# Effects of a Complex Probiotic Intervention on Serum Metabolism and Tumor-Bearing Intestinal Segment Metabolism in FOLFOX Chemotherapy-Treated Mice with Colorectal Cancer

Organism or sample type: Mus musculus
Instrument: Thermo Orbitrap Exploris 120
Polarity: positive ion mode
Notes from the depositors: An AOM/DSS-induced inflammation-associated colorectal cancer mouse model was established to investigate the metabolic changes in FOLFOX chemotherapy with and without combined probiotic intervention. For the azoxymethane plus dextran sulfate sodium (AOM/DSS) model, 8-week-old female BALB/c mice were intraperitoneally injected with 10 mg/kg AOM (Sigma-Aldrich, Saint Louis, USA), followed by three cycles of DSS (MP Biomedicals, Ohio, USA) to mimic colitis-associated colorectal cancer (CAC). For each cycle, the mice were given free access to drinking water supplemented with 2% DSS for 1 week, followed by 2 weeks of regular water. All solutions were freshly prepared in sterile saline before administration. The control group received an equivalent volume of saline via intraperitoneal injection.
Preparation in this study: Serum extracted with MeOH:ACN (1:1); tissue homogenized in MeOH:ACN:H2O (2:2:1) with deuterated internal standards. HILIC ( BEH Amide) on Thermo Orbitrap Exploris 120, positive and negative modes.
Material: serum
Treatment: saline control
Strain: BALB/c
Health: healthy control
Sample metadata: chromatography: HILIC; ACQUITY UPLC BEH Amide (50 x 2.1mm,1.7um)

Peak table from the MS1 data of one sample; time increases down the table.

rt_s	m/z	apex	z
123	151.061	1.7e5	-
123	658.510	1.3e5	-
124	288.217	1.7e6	1
124	114.066	6.3e5	-
124	588.366	4.1e5	-
124	159.076	3.4e5	-
124	920.586	3.0e5	-
124	526.351	1.8e5	-
124	102.055	1.6e5	-
124	438.299	1.5e5	-
124	619.272	1.5e5	-
124	189.066	1.4e5	-
124	126.055	1.2e5	-
124	169.076	1.8e6	1
124	452.313	8.8e5	1
124	358.259	8.3e5	-
124	171.092	5.9e5	-
124	462.335	5.7e5	-
124	203.081	4.3e5	-
124	479.230	4.2e5	1
124	381.253	4.1e5	-
124	211.039	3.9e5	-
124	566.322	3.2e5	1
124	658.287	2.8e5	-
124	606.318	2.8e5	-
124	116.071	2.8e5	-
124	622.291	2.5e5	-
124	366.337	2.2e5	-
124	99.055	2.2e5	-
124	228.196	1.7e5	-
124	570.458	1.6e5	-
124	188.023	1.5e5	-
124	186.066	1.4e5	-
124	139.123	1.0e5	-
124	100.076	1.0e5	-
124	290.269	9.4e4	-
124	135.044	9.0e4	-
124	72.044	8.4e4	-
125	240.102	2.1e6	1
125	386.290	1.5e6	1
125	128.082	1.1e6	-
125	85.076	1.1e6	-
125	100.039	4.9e5	-
125	130.065	3.4e5	-
125	218.092	2.9e5	-
125	177.066	2.5e5	-
125	196.080	2.5e5	-
125	101.071	2.4e5	-
125	84.044	2.3e5	-
125	172.087	1.9e5	-
125	161.071	1.6e5	-
125	145.076	1.5e5	-
125	195.061	1.5e5	-
125	170.012	1.4e5	-
125	137.107	1.3e5	-
125	170.071	1.3e5	-
125	184.003	1.2e5	-
125	385.342	1.1e5	-
125	279.093	1.0e5	-
125	212.054	1.0e5	-
125	88.051	7.8e4	-
126	297.144	1.3e6	-
126	332.218	1.2e6	1
126	388.306	1.0e6	1
126	552.403	8.5e5	1
126	583.255	5.7e5	1
126	370.174	2.4e5	-
126	189.113	2.3e5	-
126	354.200	2.1e5	-
126	111.092	1.8e5	-
126	149.071	1.6e5	-
126	248.132	1.5e5	-
126	694.422	1.4e5	-
126	352.150	1.3e5	-
126	118.032	1.7e6	-
126	319.126	1.2e6	1
126	384.275	9.2e5	1
126	534.319	9.1e5	1
126	582.318	7.8e5	-
126	598.290	5.7e5	1
126	286.201	4.0e5	-
126	169.061	2.4e5	-
126	498.320	2.2e5	-
126	162.066	2.2e5	-
126	716.436	1.2e5	2
126	342.202	1.1e5	-
126	356.243	9.9e4	-
126	132.077	8.4e4	-
126	124.039	8.1e4	-
126	611.186	7.9e4	-
126	283.175	7.5e4	-
126	141.066	6.7e4	-
126	230.248	6.1e4	-
126	144.138	6.0e4	-
126	111.066	6.0e4	-
127	806.569	2.5e6	1
127	810.601	2.4e6	1
127	562.350	2.2e6	1
127	279.134	2.1e6	-
127	784.584	1.7e6	1
127	335.100	8.3e5	1
127	834.601	7.1e5	1
127	274.274	4.4e5	-
127	524.278	4.3e5	-
127	780.552	3.1e5	-
127	84.286	2.9e5	-
127	554.382	2.2e5	-
127	796.526	2.0e5	-
127	772.585	1.9e5	-
127	155.118	1.9e5	-
127	205.097	1.2e5	-
127	212.093	1.1e5	-
127	549.319	9.7e4	-
127	157.097	5.3e4	-
128	108.056	1.9e6	-
128	512.371	1.6e6	1
128	180.066	6.8e5	-
128	258.108	4.0e5	-
128	126.066	3.4e5	-
128	122.071	3.4e5	-
128	536.371	3.3e5	-
128	510.320	3.0e5	-
128	316.309	2.0e5	-
128	273.181	1.8e5	-
128	188.082	1.7e5	-
128	92.037	1.6e5	-
128	296.064	1.3e5	-
128	206.118	1.3e5	-
128	140.082	9.7e4	-
128	280.090	9.6e4	-
128	187.071	7.7e4	-
128	672.910	7.3e4	-
128	276.090	7.2e4	-
128	643.455	7.1e4	-
128	142.098	6.6e4	-
128	246.196	5.6e4	-
128	578.322	7.4e5	-
128	550.313	3.8e5	-
128	186.112	2.3e5	-
128	158.129	1.7e5	-
128	738.449	9.7e4	2
128	496.302	9.4e4	-
128	638.500	8.9e4	-
128	101.107	7.3e4	-
128	402.098	6.5e4	-
128	548.311	6.5e4	-
128	109.040	5.7e4	-
128	282.222	5.3e4	-
129	500.277	9.0e5	1
129	413.349	5.4e5	-
129	135.092	2.2e5	-
129	344.243	9.8e4	-
129	260.212	6.0e4	-
129	281.090	5.6e4	-
130	160.133	2.9e6	1
130	536.335	2.3e6	1
130	526.350	4.9e5	-
130	508.340	3.8e5	-
130	273.048	3.1e5	-
130	274.201	2.3e5	-
130	143.082	2.3e5	-
130	257.074	1.9e5	-
130	600.330	1.6e5	1
130	216.113	1.3e5	-
130	199.087	1.1e5	-
130	574.291	1.0e5	-
130	360.275	8.0e5	1
130	150.064	6.5e5	-
130	358.259	5.0e5	-
130	333.171	4.5e5	1
130	316.145	3.6e5	1
130	166.038	2.1e5	-
130	496.377	7.9e4	-
130	199.108	7.4e4	-
130	146.092	6.6e4	-
130	760.963	6.2e4	-
131	534.318	6.6e5	1
131	550.291	3.4e5	-
131	99.092	2.4e5	-
131	259.115	1.2e5	-
131	426.322	1.2e5	-
131	224.074	9.6e4	-
131	237.133	6.4e4	-
131	129.085	6.3e4	-
131	140.014	5.8e4	-
132	498.319	1.3e6	1
132	538.350	9.0e5	1
132	372.275	7.5e4	-
132	588.294	6.2e4	-
132	125.071	9.2e5	1
132	576.330	5.3e5	1
132	139.048	1.3e5	-
132	376.142	1.2e5	-
132	204.077	1.2e5	-
132	158.027	9.4e4	-
132	760.463	7.6e4	-
132	782.475	7.3e4	2
132	113.046	6.7e4	-
132	113.107	5.9e4	-
133	146.027	6.6e5	-
133	185.071	4.1e5	-
133	202.098	3.6e5	-
133	102.066	2.3e5	-
133	140.118	2.3e5	-
133	180.102	2.1e5	-
133	129.102	2.0e5	-
133	340.137	1.2e5	-
134	97.040	4.7e5	-
134	205.097	3.6e5	-
134	81.045	2.9e5	-
134	578.346	2.4e5	-
134	255.080	1.9e5	-
134	88.112	6.7e4	-
134	250.148	5.6e4	-
135	330.228	5.1e5	-
135	538.387	2.9e5	-
135	470.288	2.7e5	-
135	360.275	2.2e5	-
135	181.109	1.7e5	-
135	195.113	1.0e5	-
135	121.032	9.9e4	-
135	804.488	6.1e4	2
135	542.671	5.8e4	-
135	108.056	2.7e6	1
135	282.049	1.9e6	1
135	266.075	1.8e6	1
135	131.082	7.6e5	1
135	130.098	7.3e5	-
135	552.330	4.7e5	1
135	509.161	3.1e5	-
135	172.097	1.3e5	-
135	272.186	1.2e5	-
135	114.128	1.1e5	-
135	357.153	9.9e4	-
135	361.118	7.5e4	-
135	213.123	6.2e4	-
135	557.012	6.1e4	-
135	527.661	5.9e4	-
136	194.037	1.2e6	-
136	211.063	4.4e5	-
136	196.034	3.7e5	-
136	474.225	2.8e5	-
136	267.059	1.3e5	-
136	206.118	9.7e4	-
136	367.026	6.0e4	-
137	402.285	1.1e6	-
137	332.243	8.8e5	-
137	144.066	5.5e5	-
137	400.270	4.8e5	-
137	152.071	2.3e5	-
138	175.063	3.9e5	-
138	510.356	2.8e5	-
138	158.118	9.3e4	-
138	150.077	9.2e4	-
138	231.113	6.7e4	-
138	374.072	6.2e4	-
138	328.212	5.9e4	-
138	498.356	1.1e6	-
138	294.170	5.1e5	-
138	120.056	2.6e5	-
138	285.131	1.3e5	-
139	70.029	4.8e5	-
139	258.109	3.4e5	-
139	236.165	3.1e5	-
139	845.674	2.1e5	-
139	398.254	1.9e5	-
139	554.346	1.1e5	-
139	295.108	5.8e4	-
140	87.092	3.0e5	-
140	87.055	2.3e5	-
140	359.150	1.1e5	-
140	216.077	9.8e4	-
140	148.063	5.4e4	-
140	133.076	5.2e4	-
141	177.102	2.9e6	1
141	129.102	5.7e5	-
141	151.087	2.2e5	-
141	119.064	1.5e5	-
141	292.949	9.9e4	-
141	203.093	9.6e4	-
141	108.048	8.4e4	-
141	276.975	8.2e4	-
141	250.038	7.6e4	-
141	197.128	6.0e4	-
142	316.212	3.2e5	-
142	817.644	1.6e5	-
142	234.070	1.3e5	-
142	139.098	1.1e5	-
142	176.082	1.1e5	-
142	88.087	7.6e4	-
142	156.102	7.0e4	-
142	224.128	6.4e4	-
142	167.118	5.4e4	-
142	130.098	1.0e6	-
142	448.210	4.4e5	-
142	258.170	2.6e5	-
142	260.053	2.4e5	-
142	112.087	2.2e5	-
142	248.103	1.4e5	-
142	174.112	1.0e5	-
142	168.074	8.3e4	-
142	169.037	6.9e4	-
142	196.095	6.5e4	-
142	295.202	5.4e4	-
143	99.092	2.7e5	-
143	114.091	2.6e5	-
143	664.346	1.2e5	-
143	644.377	9.6e4	-
144	244.079	3.8e5	-
144	366.227	2.1e5	-
144	789.612	1.5e5	-
144	204.088	1.2e5	-
144	154.061	7.3e4	-
144	227.162	5.7e4	-
144	141.139	5.4e4	-
144	175.087	2.0e6	1
144	172.063	1.1e6	-
144	245.099	1.9e5	-
144	176.147	1.8e5	-
144	174.068	1.3e5	-
144	146.060	1.2e5	-
144	156.068	9.9e4	-
144	85.029	8.2e4	-
144	162.112	7.6e4	-
144	223.118	6.9e4	-
145	192.113	1.7e6	1
145	191.095	3.5e5	-
145	345.135	2.5e5	1
145	155.060	2.4e5	-
145	259.069	2.2e5	-
145	326.146	1.9e5	-
145	330.227	1.5e5	-
145	104.992	9.8e4	-
145	268.152	9.5e4	-
145	187.097	8.6e4	-
145	356.243	8.2e4	-
145	225.207	7.2e4	-
145	171.055	7.2e4	-
145	478.198	5.4e4	-
146	319.165	1.2e6	-
146	374.254	1.1e6	1
146	83.060	7.7e5	1
146	146.118	6.6e5	-
146	97.076	3.3e5	-
146	364.854	1.6e5	-
146	100.112	1.6e5	-
146	158.154	1.5e5	-
146	238.093	1.4e5	-
146	184.108	1.1e5	-
146	527.049	9.7e4	-
146	138.077	8.7e4	-
146	224.113	6.5e4	-
147	603.293	2.0e6	-
147	638.330	1.7e6	-
147	347.150	1.7e6	1
147	643.286	9.9e5	-
147	184.073	4.7e5	-
147	263.103	2.6e5	-
147	185.092	2.3e5	-
147	144.113	2.2e5	-
147	263.175	1.8e5	-
147	477.275	1.6e5	-
147	288.253	1.6e5	-
147	160.097	1.3e5	-
147	386.199	1.1e5	-
147	179.118	9.8e4	-
147	94.065	9.4e4	-
147	362.161	7.1e4	-
147	304.212	1.1e6	-
147	266.139	7.1e5	-
147	107.049	3.6e5	-
147	90.091	3.5e5	-
147	166.086	3.4e5	-
147	341.305	2.6e5	-
147	144.982	1.9e5	-
147	204.123	1.4e5	-
147	203.022	8.2e4	-
147	118.123	7.7e4	-
147	133.043	7.2e4	-
147	232.118	6.5e4	-
147	378.103	6.4e4	-
147	162.055	6.4e4	-
147	376.087	6.2e4	-
147	200.139	6.0e4	-
147	351.084	5.5e4	-
147	412.209	5.3e4	-
148	301.212	4.3e5	-
148	372.238	3.5e5	-
148	153.063	2.9e5	-
148	152.079	2.8e5	-
148	187.048	1.7e5	-
148	170.129	1.4e5	-
148	146.980	8.5e4	-
148	328.212	5.6e4	-
149	337.274	8.8e5	-
149	431.097	2.2e5	-
149	168.054	5.2e4	-
150	249.090	9.5e4	-
150	198.124	7.2e4	-
150	493.281	6.6e4	-
